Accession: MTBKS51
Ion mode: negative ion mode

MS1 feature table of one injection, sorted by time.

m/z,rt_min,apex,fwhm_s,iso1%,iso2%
406.278,10.33,7.5e0,4,-,-
217.865,10.35,7.1e0,4,-,-
531.282,10.36,1.9e1,3,-,-
112.983,10.36,7.1e0,5,-,-
675.362,10.37,2.2e1,4,-,-
117.925,10.38,2.4e1,13,-,-
134.892,10.38,2.2e1,13,-,-
118.991,10.38,8.1e0,8,-,-
129.866,10.38,5.1e0,4,-,-
155.867,10.38,6.1e0,4,-,-
722.369,10.38,5.1e0,4,-,-
213.851,10.38,4.1e0,4,-,-
172.825,10.39,1.4e1,3,-,-
141.862,10.39,9.1e0,6,-,-
151.875,10.39,5.1e0,3,-,-
162.838,10.41,2.9e1,8,-,-
103.917,10.41,9.1e0,6,-,-
157.865,10.41,7.2e0,8,-,-
114.935,10.42,1.0e1,4,-,-
405.270,10.43,2.6e1,6,-,-
183.016,10.43,1.3e1,4,-,-
339.200,10.43,1.2e1,8,-,-
339.196,10.44,1.2e1,4,-,-
144.918,10.44,9.1e0,6,-,-
188.860,10.44,5.9e0,4,-,-
171.864,10.44,3.7e0,5,-,-
151.871,10.46,6.1e0,5,-,-
199.852,10.47,1.3e1,3,-,-
125.923,10.47,1.2e1,6,-,-
205.840,10.47,9.1e0,6,-,-
118.931,10.49,9.3e0,7,-,-
1364.202,10.49,2.0e0,4,-,-
127.872,10.50,2.6e1,10,-,-
183.009,10.50,1.4e1,4,-,-
676.374,10.50,1.1e1,4,-,-
100.932,10.51,2.6e1,7,-,-
178.840,10.51,4.1e0,6,-,-
117.929,10.52,2.6e1,7,-,-
405.262,10.53,3.0e1,14,24,-
145.926,10.54,7.1e0,4,-,-
123.909,10.54,6.1e0,6,-,-
143.864,10.55,1.1e1,2,-,-
143.987,10.55,6.2e0,6,-,-
171.886,10.55,5.1e0,3,-,-
159.872,10.55,1.5e1,8,-,-
146.938,10.55,1.1e1,4,-,-
134.985,10.55,9.1e0,8,-,-
160.841,10.56,2.8e1,10,-,-
141.868,10.56,1.3e1,6,-,-
152.898,10.56,5.1e0,4,-,-
675.355,10.57,3.0e1,6,-,-
199.849,10.57,1.0e1,3,-,-
676.338,10.57,7.8e0,3,-,-
197.856,10.57,3.9e0,3,-,-
195.809,10.58,2.7e1,7,-,-
183.017,10.58,1.5e1,4,-,-
100.930,10.59,3.1e1,4,-,-
102.947,10.59,2.5e1,12,-,-
170.832,10.59,1.8e1,13,-,-
103.918,10.59,8.6e0,5,-,-
129.868,10.60,7.1e0,4,-,-
162.839,10.61,3.1e1,9,-,-
125.927,10.62,1.8e1,7,-,-
162.979,10.62,1.5e1,5,-,-
172.824,10.62,1.4e1,4,-,-
100.932,10.63,2.2e1,4,-,-
101.939,10.64,1.0e1,7,-,-
197.808,10.65,3.6e1,14,-,-
127.869,10.65,2.8e1,4,-,-
206.973,10.65,1.5e1,2,-,-
134.987,10.65,1.3e1,3,-,-
164.836,10.65,1.2e1,9,-,-
159.870,10.65,1.2e1,6,-,-
114.935,10.65,1.0e1,10,-,-
169.894,10.66,5.1e0,4,-,-
179.835,10.67,6.9e0,4,-,-
168.835,10.68,1.2e1,8,-,-
170.833,10.71,2.6e1,7,-,-
127.867,10.71,2.4e1,4,-,-
141.866,10.71,1.5e1,11,-,-
160.839,10.71,2.8e1,12,-,-
134.988,10.73,1.2e1,3,-,-
102.947,10.74,1.9e1,15,-,-
206.975,10.74,1.4e1,4,-,-
168.829,10.74,1.2e1,6,-,-
103.917,10.74,1.1e1,3,-,-
164.837,10.74,1.0e1,6,-,-
217.868,10.74,8.6e0,5,-,-
135.898,10.74,7.7e0,5,-,-
112.987,10.75,8.1e0,3,-,-
136.888,10.76,1.1e1,5,-,-
406.283,10.76,5.1e0,5,-,-
127.872,10.76,2.5e1,7,-,-
174.874,10.76,1.0e1,7,-,-
118.988,10.76,9.9e0,4,-,-
143.860,10.76,4.1e0,5,-,-
143.866,10.77,1.2e1,4,-,-
118.934,10.77,8.1e0,4,-,-
112.982,10.78,9.2e0,10,-,-
153.877,10.78,6.1e0,5,-,-
